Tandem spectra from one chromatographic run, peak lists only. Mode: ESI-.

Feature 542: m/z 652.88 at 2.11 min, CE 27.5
236.00/0.22
248.10/0.03
260.04/0.02
278.07/0.08
324.13/0.03
326.03/1.00
608.93/0.02
634.20/0.02

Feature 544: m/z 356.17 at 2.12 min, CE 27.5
194.03/1.00

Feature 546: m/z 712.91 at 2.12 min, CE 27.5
356.10/1.00

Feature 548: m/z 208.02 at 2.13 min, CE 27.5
119.00/0.04
120.04/0.18
121.05/0.08
145.02/0.04
146.04/0.08
164.02/1.00
189.13/0.03
189.98/0.07

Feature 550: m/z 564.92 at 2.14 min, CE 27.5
194.01/0.07
356.14/1.00

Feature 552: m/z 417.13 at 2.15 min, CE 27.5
207.31/0.09
208.16/1.00
292.06/0.02

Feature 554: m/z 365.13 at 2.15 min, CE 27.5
203.04/0.19
245.16/0.03
275.04/1.00
287.12/0.03
305.17/0.08
317.02/0.30
347.13/0.04

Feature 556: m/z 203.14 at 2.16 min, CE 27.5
115.96/0.29
141.95/0.10
159.03/1.00
160.05/0.04
173.05/0.03
186.07/0.10

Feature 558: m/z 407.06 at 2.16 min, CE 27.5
203.13/1.00

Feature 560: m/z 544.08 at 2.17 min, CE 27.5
202.99/1.00

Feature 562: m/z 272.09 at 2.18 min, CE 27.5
153.15/0.09
189.97/0.10
192.04/1.00
193.03/0.08
210.11/0.06
254.07/0.21

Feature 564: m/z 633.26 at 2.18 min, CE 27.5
429.17/1.00
430.19/0.30

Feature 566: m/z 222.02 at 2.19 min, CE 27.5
178.08/1.00

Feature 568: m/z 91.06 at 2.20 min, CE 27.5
58.99/0.06
71.02/0.08
88.98/0.04
90.98/1.00

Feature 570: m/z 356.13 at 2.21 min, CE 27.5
194.19/1.00

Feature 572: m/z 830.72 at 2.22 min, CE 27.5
790.21/0.09
791.01/0.03
799.22/0.33
800.13/0.06
803.08/0.03
808.20/0.06
812.18/1.00
813.06/0.19
821.00/0.34

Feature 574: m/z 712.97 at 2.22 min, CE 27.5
356.11/1.00
550.05/0.02
592.38/0.02
703.85/0.02

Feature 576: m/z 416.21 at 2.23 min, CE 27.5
373.34/0.09
399.04/1.00
400.13/0.04

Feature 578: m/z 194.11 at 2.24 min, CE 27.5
122.10/0.13
122.99/1.00
124.05/0.06
134.41/0.03
135.05/0.27
151.99/0.03
194.07/0.65

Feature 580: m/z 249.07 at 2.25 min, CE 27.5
74.02/0.02
112.96/0.04
130.91/1.00
173.98/0.08
205.04/0.03

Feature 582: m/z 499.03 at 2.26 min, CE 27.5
249.12/1.00

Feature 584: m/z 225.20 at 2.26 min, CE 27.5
81.01/0.15
82.97/1.00
83.96/0.07
125.03/0.07
130.06/0.05
143.04/0.24
192.02/0.03
207.02/0.60
208.08/0.06
209.13/0.08
225.15/0.04

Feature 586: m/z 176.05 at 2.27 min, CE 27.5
85.12/0.01
112.98/0.01
130.92/0.01
131.98/0.01
133.09/0.01
147.97/0.10
148.93/0.01
157.03/0.02
158.89/0.02
175.97/1.00

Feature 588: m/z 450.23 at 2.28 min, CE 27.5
244.12/0.02
288.11/0.17
316.22/0.03
330.22/0.04
360.21/1.00
361.16/0.13
372.28/0.03
390.30/0.11
391.27/0.02
406.22/0.03
414.16/0.05
432.21/0.11

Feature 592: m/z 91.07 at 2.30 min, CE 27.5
59.01/0.06
70.95/0.09
89.06/0.04
90.92/1.00

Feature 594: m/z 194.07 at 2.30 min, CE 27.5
122.06/0.07
122.95/0.95
124.00/0.04
134.92/0.21
194.02/1.00

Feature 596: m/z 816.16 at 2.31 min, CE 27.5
426.21/0.04
446.20/0.03
762.88/0.03
775.72/0.09
776.53/0.04
784.68/0.75
785.63/0.22
788.37/0.03
788.98/0.05
789.74/0.03
791.71/0.04
792.67/0.02
793.49/0.15
794.11/0.14
797.66/0.71
798.56/0.27
800.60/0.02
806.55/1.00
807.52/0.06

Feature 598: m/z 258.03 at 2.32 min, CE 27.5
178.06/0.04
199.07/1.00
240.26/0.04

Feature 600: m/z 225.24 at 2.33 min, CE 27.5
80.97/0.17
82.93/1.00
84.07/0.05
125.02/0.08
143.05/0.20
180.86/0.06
192.09/0.04
193.18/0.04
207.07/0.48
208.33/0.07
209.13/0.20

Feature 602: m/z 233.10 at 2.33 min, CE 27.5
161.02/0.03
161.99/1.00
162.94/0.12
174.08/0.03
190.12/0.02
204.21/0.04
205.13/0.04
214.73/0.02
215.92/0.05
233.06/0.03

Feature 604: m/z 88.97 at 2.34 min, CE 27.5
59.03/0.01
88.95/1.00

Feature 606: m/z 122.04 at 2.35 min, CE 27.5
77.98/0.10
121.97/1.00

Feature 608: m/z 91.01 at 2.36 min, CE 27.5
59.01/0.05
70.90/0.09
88.92/0.05
90.89/1.00

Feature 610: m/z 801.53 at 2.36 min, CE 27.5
443.28/0.05
523.05/0.05
541.15/0.07
624.26/0.03
663.26/0.04
702.15/0.03
707.56/0.03
711.12/0.02
770.27/0.02
774.77/0.02
783.66/0.64
784.50/0.18
792.60/1.00
793.49/0.12

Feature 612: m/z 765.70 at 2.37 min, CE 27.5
439.00/0.02
554.39/0.07
555.44/0.02
623.16/0.03
631.80/0.08
632.42/0.09
633.04/0.02
644.96/0.09
653.97/0.69
654.59/0.66
697.17/0.03
725.54/0.06
734.64/0.68
735.48/0.10
738.78/0.02
741.67/0.27
742.51/0.06
747.62/1.00
748.48/0.12
750.43/0.03
755.35/0.03
756.47/0.97
757.54/0.05

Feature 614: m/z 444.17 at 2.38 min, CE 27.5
190.00/0.04
192.04/0.21
206.99/0.10
235.99/0.02
282.94/0.03
383.12/0.34
400.17/1.00
401.27/0.04
427.04/0.64
428.02/0.03

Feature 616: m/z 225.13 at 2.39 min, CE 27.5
80.92/0.17
83.03/1.00
84.06/0.02
124.91/0.09
143.07/0.26
180.89/0.03
192.01/0.18
193.03/0.03
207.05/0.53
208.21/0.07
209.07/0.13

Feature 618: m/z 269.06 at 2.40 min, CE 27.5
112.97/0.05
131.00/0.46
150.05/0.03
176.06/0.02
180.97/0.06
194.07/0.11
207.08/0.09
225.05/0.45
241.06/0.06
251.09/1.00
251.99/0.02
254.96/0.20

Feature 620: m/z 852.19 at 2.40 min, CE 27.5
272.15/0.09
499.08/0.36
500.25/0.05
579.17/0.08
615.27/0.02
719.06/0.02
741.07/0.12
742.18/0.03
750.17/0.11
751.11/0.03
798.29/0.02
806.96/0.02
811.23/0.03
811.94/0.02
820.15/0.56
821.07/0.23
822.09/0.03
827.24/0.03
828.92/0.13
829.54/0.11
830.25/0.06
832.92/0.26
833.73/0.42
835.02/0.03
842.08/1.00
843.06/0.10

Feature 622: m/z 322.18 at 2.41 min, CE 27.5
159.91/1.00
160.98/0.09

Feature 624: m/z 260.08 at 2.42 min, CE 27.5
130.91/1.00
132.01/0.05
216.09/0.03
217.06/0.02

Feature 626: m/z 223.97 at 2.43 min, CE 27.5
191.98/1.00

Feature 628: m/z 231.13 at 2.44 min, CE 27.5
73.93/0.67
155.95/1.00
156.94/0.03
187.05/0.04
188.11/0.03

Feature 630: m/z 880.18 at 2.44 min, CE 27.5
446.22/0.05
554.35/0.09
555.39/0.03
646.98/0.02
749.66/0.04
826.87/0.03
830.68/0.04
839.43/0.07
840.10/0.11
840.97/0.02
848.48/0.55
849.08/1.00
850.01/0.11
852.60/0.11
853.45/0.07
855.73/0.05
856.86/0.05
857.77/0.26
858.63/0.07
861.42/0.53
862.13/0.77
863.12/0.08
864.94/0.03
870.62/0.68
871.63/0.04

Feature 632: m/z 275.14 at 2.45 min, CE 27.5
109.03/0.09
127.02/1.00
128.07/0.07
147.05/0.16
147.92/0.03
214.08/0.03
229.26/0.02
230.15/0.07
231.05/0.16
232.16/0.02

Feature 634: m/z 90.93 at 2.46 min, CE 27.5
58.98/0.05
71.00/0.08
89.03/0.02
90.86/1.00

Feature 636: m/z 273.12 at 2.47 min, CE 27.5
229.02/1.00
229.91/0.04

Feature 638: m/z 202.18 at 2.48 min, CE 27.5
114.01/0.07
129.97/0.25
140.06/0.04
158.04/1.00
159.15/0.15
184.14/0.03
202.13/0.03

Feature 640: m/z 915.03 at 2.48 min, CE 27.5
610.38/0.03
747.11/0.04
760.89/0.07
781.61/0.08
782.62/0.07
785.81/0.04
794.82/0.33
795.67/0.26
796.37/0.03
802.57/0.05
803.98/1.00
804.83/0.46
805.70/0.04
840.46/0.03
855.49/0.05
864.22/0.07
865.22/0.09
870.26/0.06
871.43/0.06
882.01/0.03
883.24/0.03
884.42/0.08
892.22/0.09
893.23/0.06
895.64/0.06
896.68/0.08
897.69/0.09
898.61/0.03

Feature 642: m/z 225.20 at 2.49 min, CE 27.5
80.91/0.16
82.94/1.00
84.02/0.03
125.05/0.11
143.02/0.25
179.86/0.02
180.91/0.03
191.96/0.12
192.93/0.02
207.07/0.61
208.09/0.11
209.04/0.14

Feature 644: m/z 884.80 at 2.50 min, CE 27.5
755.69/0.04
756.50/0.03
764.53/0.30
765.42/0.05
773.61/1.00
774.42/0.16
866.02/0.03

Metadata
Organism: Rattus norvegicus
Instrument: Thermo Q Exactive Orbitrap
Material: brain tissue
Method: negative mode, reversed phase C18-PFP
Sample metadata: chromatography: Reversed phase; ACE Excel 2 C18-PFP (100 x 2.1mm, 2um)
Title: Cocaine administration and withdrawal
Accession: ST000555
